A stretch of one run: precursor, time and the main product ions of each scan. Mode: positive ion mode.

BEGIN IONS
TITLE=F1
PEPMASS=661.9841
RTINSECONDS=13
158.968 9
226.953 29
286.928 10
298.924 6
324.894 10
344.914 7
412.814 8
412.851 5
424.898 6
455.891 10
461.185 9
472.903 6
502.874 6
510.915 6
524.915 7
548.947 5
550.948 5
552.690 6
564.859 5
622.029 25
637.751 5
648.780 6
659.919 13
659.985 100
661.988 9
END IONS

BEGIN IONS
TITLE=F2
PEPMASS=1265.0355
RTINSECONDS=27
643.958 11
644.010 100
644.232 3
645.017 16
646.002 7
685.039 3
870.757 3
884.354 2
937.091 4
992.835 3
1107.408 3
1184.235 3
1201.086 3
END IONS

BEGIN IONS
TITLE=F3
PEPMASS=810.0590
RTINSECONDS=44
189.038 100
207.043 9
209.188 5
211.015 5
356.941 8
368.919 6
396.920 12
399.923 14
443.017 6
484.764 7
533.537 6
541.990 5
559.939 8
580.864 8
608.951 10
634.771 5
644.021 34
645.006 6
664.863 5
700.895 7
746.624 6
762.784 6
763.902 8
END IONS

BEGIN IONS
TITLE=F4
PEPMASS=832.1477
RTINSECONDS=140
83.022 9
83.888 9
124.972 8
189.040 8
206.035 9
211.133 100
213.138 5
216.922 15
217.074 8
294.883 8
326.821 9
474.391 7
481.708 8
538.637 6
563.132 10
576.769 6
636.706 7
644.015 45
644.119 7
644.948 5
645.003 13
646.166 5
658.673 5
658.780 8
738.083 5
748.750 6
760.693 6
770.931 5
END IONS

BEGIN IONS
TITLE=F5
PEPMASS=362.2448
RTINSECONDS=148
109.045 7
123.024 9
168.991 9
184.977 7
190.851 11
221.029 8
245.934 7
249.857 7
260.023 9
265.114 12
291.064 10
296.957 9
297.059 9
301.069 9
316.075 11
325.048 7
343.067 8
344.077 10
347.677 8
360.090 9
360.120 10
362.243 100
END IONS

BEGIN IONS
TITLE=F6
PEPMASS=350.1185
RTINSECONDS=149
113.066 8
114.075 7
127.048 5
203.968 7
264.066 5
302.093 5
312.323 6
319.094 10
321.105 5
322.097 9
348.122 100
350.119 74
END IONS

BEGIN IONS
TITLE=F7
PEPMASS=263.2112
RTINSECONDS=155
133.065 3
134.069 2
157.065 6
158.068 6
185.099 3
199.114 8
200.116 9
201.127 7
202.130 11
227.148 3
261.205 100
263.212 34
END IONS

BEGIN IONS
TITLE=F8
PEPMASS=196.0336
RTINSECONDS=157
135.042 5
136.024 6
148.063 10
152.973 7
163.052 47
164.058 15
165.060 24
177.028 6
181.019 6
196.036 100
END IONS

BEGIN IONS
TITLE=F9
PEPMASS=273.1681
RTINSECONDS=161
192.946 8
195.041 6
212.958 4
232.924 7
234.053 4
248.994 5
271.156 15
273.167 100
END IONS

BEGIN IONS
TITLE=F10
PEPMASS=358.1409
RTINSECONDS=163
120.987 13
167.095 6
184.069 6
201.090 10
208.962 9
230.894 8
238.890 9
246.952 7
265.092 6
268.913 8
272.934 9
284.102 8
284.843 5
286.883 7
296.067 7
297.041 5
311.089 6
312.119 9
327.112 5
328.919 7
332.966 7
341.815 9
355.961 7
356.186 8
358.138 100
END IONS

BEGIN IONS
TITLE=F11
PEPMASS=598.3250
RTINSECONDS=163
283.126 6
290.932 6
292.893 9
298.117 7
298.155 78
299.160 42
300.156 6
301.175 100
302.173 56
316.844 6
333.009 10
360.943 5
363.091 5
402.662 7
434.866 9
436.766 7
452.831 7
459.443 9
463.814 10
468.829 9
476.426 7
478.707 9
532.860 5
536.916 6
551.394 9
553.754 11
553.813 5
END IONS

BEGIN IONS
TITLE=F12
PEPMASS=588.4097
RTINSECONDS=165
149.119 11
241.920 5
243.018 6
264.943 5
289.926 4
324.898 4
330.953 5
331.766 3
406.081 3
411.173 7
415.211 8
457.115 7
558.009 10
561.176 5
585.967 4
588.411 100
END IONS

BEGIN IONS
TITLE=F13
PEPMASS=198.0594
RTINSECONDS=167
98.989 3
146.964 2
150.089 9
155.049 4
155.092 4
165.024 8
180.014 2
180.048 60
181.003 2
181.057 20
182.044 4
183.083 3
198.061 100
END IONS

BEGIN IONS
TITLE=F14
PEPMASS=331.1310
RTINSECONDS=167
120.081 5
121.084 2
149.071 4
150.092 5
151.098 7
152.092 3
166.030 2
167.035 1
180.047 2
182.063 21
183.066 2
184.058 3
257.145 2
258.135 4
270.134 2
272.147 6
282.124 2
283.127 3
297.150 6
298.147 5
299.152 2
300.168 1
314.090 3
315.101 2
316.107 3
316.927 2
329.116 13
331.132 100
END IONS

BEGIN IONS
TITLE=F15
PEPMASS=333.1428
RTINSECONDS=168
150.093 4
153.094 2
154.070 2
180.046 8
182.066 3
183.065 5
214.120 2
240.109 4
256.956 3
258.126 7
283.128 5
298.150 7
300.167 8
313.083 2
316.108 4
331.130 100
333.141 22
END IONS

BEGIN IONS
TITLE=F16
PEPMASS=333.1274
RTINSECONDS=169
76.078 3
117.055 2
136.078 4
137.057 2
149.061 3
150.092 4
164.923 2
166.105 4
168.043 4
176.008 3
180.050 2
197.064 3
230.136 2
241.094 3
266.921 2
269.114 2
272.150 11
273.149 2
283.132 7
284.134 7
297.142 4
298.152 13
300.168 3
316.104 4
331.133 100
END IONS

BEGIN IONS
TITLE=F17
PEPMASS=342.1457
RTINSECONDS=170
149.065 1
154.088 1
206.054 1
226.094 1
250.941 1
252.081 2
255.096 1
267.096 1
277.077 1
280.073 5
281.072 1
282.944 1
285.149 1
285.872 1
292.869 1
295.098 2
296.104 1
297.105 1
298.113 2
299.134 2
310.119 4
312.096 4
315.160 1
326.857 1
327.126 2
328.124 1
340.171 1
342.146 100
END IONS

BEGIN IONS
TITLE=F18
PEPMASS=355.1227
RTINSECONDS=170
83.021 9
130.066 9
149.069 14
149.086 15
152.098 17
163.007 8
165.097 11
217.080 6
256.864 9
257.140 6
267.089 6
268.106 8
280.100 5
282.122 10
284.137 8
285.141 21
296.078 13
296.141 23
297.112 10
297.143 37
298.150 18
314.845 7
355.124 100
END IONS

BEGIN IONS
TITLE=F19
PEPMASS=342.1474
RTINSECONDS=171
90.977 3
101.047 4
147.033 3
147.050 2
150.072 3
151.100 3
193.137 5
225.087 3
252.084 3
262.932 2
267.049 3
267.092 2
268.107 3
280.069 3
281.078 3
283.132 2
284.100 3
285.126 6
295.095 3
296.111 4
297.110 2
297.963 2
298.115 3
311.126 2
312.094 2
327.117 4
329.078 2
342.147 100
END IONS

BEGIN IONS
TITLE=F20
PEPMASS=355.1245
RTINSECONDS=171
98.991 8
136.078 7
149.071 8
152.083 5
164.113 4
180.144 4
181.024 4
220.931 5
237.046 3
250.904 4
253.124 5
269.153 4
270.120 5
270.876 4
279.350 4
280.104 4
281.116 4
282.010 4
282.121 14
285.144 18
288.924 3
296.146 10
297.147 44
300.166 19
300.997 5
328.113 10
355.125 100
END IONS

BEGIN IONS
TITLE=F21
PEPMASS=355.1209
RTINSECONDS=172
125.959 2
149.070 8
151.085 3
152.091 4
162.081 3
163.083 3
165.103 3
219.984 4
239.107 3
252.118 7
254.126 3
266.130 7
267.101 2
280.108 3
281.118 9
282.125 29
284.144 3
285.133 8
297.148 20
298.149 9
299.156 6
300.166 22
302.146 2
314.057 2
328.116 3
329.988 3
352.912 2
355.123 100
END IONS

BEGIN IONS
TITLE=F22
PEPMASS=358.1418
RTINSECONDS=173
149.067 4
152.090 5
165.098 3
184.062 3
214.129 2
216.894 3
220.938 2
256.080 2
257.147 6
266.113 4
267.134 2
269.149 4
279.137 2
283.128 3
284.138 5
285.144 24
286.144 10
287.139 2
298.152 5
299.157 16
299.897 2
300.170 21
301.174 3
327.696 4
331.135 4
356.075 2
356.129 17
358.142 100
END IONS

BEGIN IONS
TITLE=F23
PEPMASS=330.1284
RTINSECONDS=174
84.017 2
93.071 2
120.082 6
121.082 3
134.050 2
149.069 10
150.091 10
151.098 10
152.090 7
167.037 2
169.108 2
182.064 40
183.066 5
219.079 2
228.045 2
265.086 2
271.105 2
271.199 2
280.099 2
285.136 2
296.136 4
297.146 17
299.170 2
301.172 2
316.102 2
326.976 2
328.115 33
330.130 100
END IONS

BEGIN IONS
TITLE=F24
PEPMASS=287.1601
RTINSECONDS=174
163.086 1
182.921 3
192.087 2
229.117 2
244.151 2
245.066 2
251.089 1
257.065 2
257.110 2
270.145 2
272.139 10
273.137 2
285.151 1
287.160 100
END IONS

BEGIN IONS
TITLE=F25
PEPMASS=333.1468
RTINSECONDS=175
80.948 1
83.020 1
120.080 4
135.069 1
136.077 2
148.068 1
149.072 1
150.093 17
151.097 7
152.091 11
158.945 1
163.003 1
166.032 3
168.102 3
182.065 43
183.067 7
184.058 5
250.940 1
281.932 1
283.127 3
285.141 2
298.145 1
300.054 1
300.167 12
301.172 1
331.057 1
331.132 33
333.147 100
END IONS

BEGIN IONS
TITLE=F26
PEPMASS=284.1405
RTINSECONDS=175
80.949 5
127.097 6
137.080 5
164.927 9
181.076 7
192.965 5
198.104 4
202.996 6
222.888 6
226.105 14
240.112 5
241.125 6
242.116 6
253.954 7
268.104 3
269.116 16
270.118 6
271.121 5
272.134 9
284.143 100
END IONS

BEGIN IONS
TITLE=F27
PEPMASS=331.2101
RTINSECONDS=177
120.085 10
136.077 7
149.074 16
150.065 4
150.093 36
151.099 15
152.089 17
162.997 7
167.043 7
168.100 8
182.065 74
183.063 4
184.063 6
260.931 4
272.149 4
278.757 5
278.957 5
282.120 9
283.124 7
285.159 4
288.193 4
290.873 8
298.152 8
300.165 12
315.100 4
329.119 23
329.161 5
331.208 100
END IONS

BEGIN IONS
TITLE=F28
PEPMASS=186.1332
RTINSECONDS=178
75.025 6
79.022 3
83.084 4
84.962 4
93.036 5
103.058 6
125.989 5
127.091 8
143.960 3
143.997 4
144.947 3
144.991 17
145.107 24
149.095 3
161.971 3
162.000 3
163.005 19
163.041 4
163.064 3
163.116 100
163.946 3
164.120 7
165.124 5
181.014 4
181.128 15
181.957 3
182.128 7
186.133 17
END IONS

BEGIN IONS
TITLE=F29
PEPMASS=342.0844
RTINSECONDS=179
168.069 4
176.027 5
203.038 16
204.040 2
205.035 6
262.089 2
270.053 1
277.057 2
289.098 3
296.050 3
297.058 9
298.057 3
304.064 2
324.070 63
325.074 13
326.069 16
327.070 2
342.082 100
END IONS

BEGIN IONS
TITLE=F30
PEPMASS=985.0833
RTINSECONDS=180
334.051 9
364.062 100
365.068 14
366.060 32
367.065 3
644.010 42
645.022 4
END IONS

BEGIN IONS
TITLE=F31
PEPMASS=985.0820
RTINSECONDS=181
334.054 10
335.037 4
335.067 3
362.041 2
364.065 100
365.068 25
366.061 57
367.066 5
382.078 2
576.767 2
628.774 2
643.858 2
643.940 4
644.011 46
868.841 3
END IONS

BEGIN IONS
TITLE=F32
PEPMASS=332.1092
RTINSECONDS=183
213.089 2
248.058 4
253.108 3
294.134 4
295.142 18
296.144 5
330.112 100
332.109 56
END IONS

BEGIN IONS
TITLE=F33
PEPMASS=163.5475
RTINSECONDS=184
95.047 68
110.039 57
128.143 100
137.049 30
145.000 41
148.089 77
END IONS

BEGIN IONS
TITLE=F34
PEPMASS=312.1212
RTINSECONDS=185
80.948 4
159.021 5
167.077 5
170.953 3
183.104 3
195.095 3
196.023 5
196.101 4
200.107 3
251.047 2
254.905 4
257.080 3
262.949 4
270.983 4
271.095 4
276.142 5
277.149 14
278.149 5
285.105 3
295.090 2
298.114 3
310.100 12
312.121 100
END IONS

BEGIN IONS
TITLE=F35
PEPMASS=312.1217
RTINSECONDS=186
109.099 3
170.096 4
175.117 3
190.848 3
195.096 3
226.868 4
228.040 2
228.943 5
230.069 3
236.122 3
237.135 4
244.075 4
248.825 3
250.979 4
252.891 2
252.951 3
256.921 3
268.079 4
269.082 3
271.091 3
276.145 3
291.026 4
293.069 3
295.100 5
301.183 3
310.092 15
310.169 5
312.121 100
END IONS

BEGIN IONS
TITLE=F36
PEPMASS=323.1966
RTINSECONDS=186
159.084 5
194.805 6
196.065 8
198.955 6
209.062 9
213.128 7
217.023 9
222.903 10
223.079 11
227.142 12
243.087 5
244.034 23
247.061 5
248.162 9
249.081 13
256.086 7
257.043 6
258.044 7
265.053 7
267.011 7
276.088 10
285.062 22
290.112 6
291.118 100
299.028 5
299.953 9
305.065 9
323.196 46
END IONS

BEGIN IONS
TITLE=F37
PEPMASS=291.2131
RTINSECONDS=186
135.840 3
153.002 2
171.085 5
179.003 3
182.983 4
213.082 4
215.144 10
223.843 2
229.161 4
248.005 4
249.100 4
261.303 6
272.197 3
273.202 4
289.179 5
291.216 100
END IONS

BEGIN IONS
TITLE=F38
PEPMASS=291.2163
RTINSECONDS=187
140.051 5
153.002 2
171.084 3
172.077 4
173.104 5
213.123 4
214.128 6
215.143 6
217.080 4
229.167 4
233.971 6
269.979 3
287.092 5
289.256 4
291.216 100
END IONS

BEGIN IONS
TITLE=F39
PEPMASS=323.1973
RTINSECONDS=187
75.099 44
136.893 10
163.004 10
175.075 15
196.066 8
205.090 10
207.781 8
208.054 13
222.077 12
223.071 14
227.108 9
229.074 8
244.034 29
249.086 25
257.046 7
258.043 9
277.116 12
279.069 8
285.056 12
289.044 14
290.104 29
291.116 94
292.060 12
302.092 10
309.063 12
311.079 16
321.097 12
323.198 100
END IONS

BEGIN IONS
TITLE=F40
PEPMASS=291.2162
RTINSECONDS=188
154.003 16
171.017 10
213.118 8
215.145 28
215.174 9
226.961 14
263.149 8
265.086 12
272.258 5
289.133 13
291.217 100
END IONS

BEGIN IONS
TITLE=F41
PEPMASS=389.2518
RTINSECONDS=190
80.944 8
129.061 12
200.868 9
272.864 4
278.993 6
285.094 4
290.901 7
292.960 6
294.924 7
296.839 5
306.869 8
314.856 5
328.139 7
328.774 5
350.847 7
359.234 7
369.174 6
371.207 6
386.231 5
389.252 100
END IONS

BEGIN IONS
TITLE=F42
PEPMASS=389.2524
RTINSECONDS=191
132.934 6
135.003 8
213.007 5
239.889 5
252.938 6
262.137 6
327.083 4
327.151 7
333.945 6
348.005 5
351.016 7
368.928 6
369.187 7
371.222 5
379.008 6
387.104 6
389.251 100
END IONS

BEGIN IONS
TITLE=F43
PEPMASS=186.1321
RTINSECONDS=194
75.024 4
77.005 3
77.021 6
79.022 6
84.961 5
89.044 4
97.033 4
98.985 4
116.998 5
121.073 3
127.095 16
128.952 4
128.992 5
140.082 4
144.032 6
144.991 6
145.101 22
153.020 4
161.994 3
163.083 7
163.116 100
164.117 5
165.118 3
166.050 2
181.127 14
182.129 5
183.187 2
186.132 23
END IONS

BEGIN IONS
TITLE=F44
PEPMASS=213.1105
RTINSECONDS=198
83.022 11
84.959 10
132.890 5
152.936 13
213.112 100
END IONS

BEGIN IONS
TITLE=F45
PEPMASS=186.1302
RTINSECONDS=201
75.025 4
109.065 6
121.069 5
125.890 4
127.094 43
145.107 26
145.930 6
163.001 5
163.115 100
164.118 25
181.127 36
186.131 15
END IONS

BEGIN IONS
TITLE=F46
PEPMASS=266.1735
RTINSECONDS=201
99.986 6
137.093 9
145.999 10
158.027 8
175.918 7
200.096 8
206.028 5
266.176 100
END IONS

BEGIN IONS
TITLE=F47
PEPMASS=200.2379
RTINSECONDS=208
80.947 4
200.238 100
END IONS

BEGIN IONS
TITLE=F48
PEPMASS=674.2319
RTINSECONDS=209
149.087 7
182.065 16
231.953 7
245.075 8
272.143 7
282.128 10
285.147 10
295.132 9
297.151 37
298.146 6
299.158 14
300.167 50
301.171 14
313.130 6
328.109 100
329.118 16
330.134 11
331.130 35
332.109 6
332.134 16
364.114 13
434.779 7
534.635 6
557.130 7
608.117 6
671.219 8
672.211 9
674.232 11
END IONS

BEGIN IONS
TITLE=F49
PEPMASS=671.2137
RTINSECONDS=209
216.908 9
280.140 7
282.122 10
286.908 7
297.147 100
298.161 10
300.165 25
306.835 7
310.127 9
322.044 7
328.112 79
329.038 7
329.124 7
331.128 7
332.131 13
362.093 14
363.111 9
364.115 18
385.053 8
386.894 9
444.791 7
474.891 9
534.459 11
593.605 8
612.818 11
612.891 9
629.982 8
671.212 21
END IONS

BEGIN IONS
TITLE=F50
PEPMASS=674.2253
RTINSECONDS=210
152.096 9
162.078 5
182.062 5
269.130 6
282.121 12
283.123 5
297.149 50
298.153 11
300.167 62
328.011 6
328.074 13
328.113 100
329.115 31
330.127 5
331.132 89
332.131 21
361.096 19
362.099 5
364.068 5
364.112 17
404.834 5
469.115 7
538.824 5
552.918 6
554.659 8
556.707 9
648.888 6
674.224 35
END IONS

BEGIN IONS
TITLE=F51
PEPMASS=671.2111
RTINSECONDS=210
83.023 11
149.047 7
149.082 10
163.088 8
173.074 7
252.111 7
282.124 7
283.133 7
285.145 16
297.147 29
300.171 19
328.113 100
329.128 12
330.103 16
330.136 11
331.126 13
332.139 8
361.095 20
362.793 7
364.113 11
404.985 7
419.881 9
440.941 7
449.723 7
463.910 7
563.567 7
602.032 7
608.006 7
END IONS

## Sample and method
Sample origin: Homo sapiens
Instrument: maXis
Run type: standard
Study: DrugMetabolism
MassIVE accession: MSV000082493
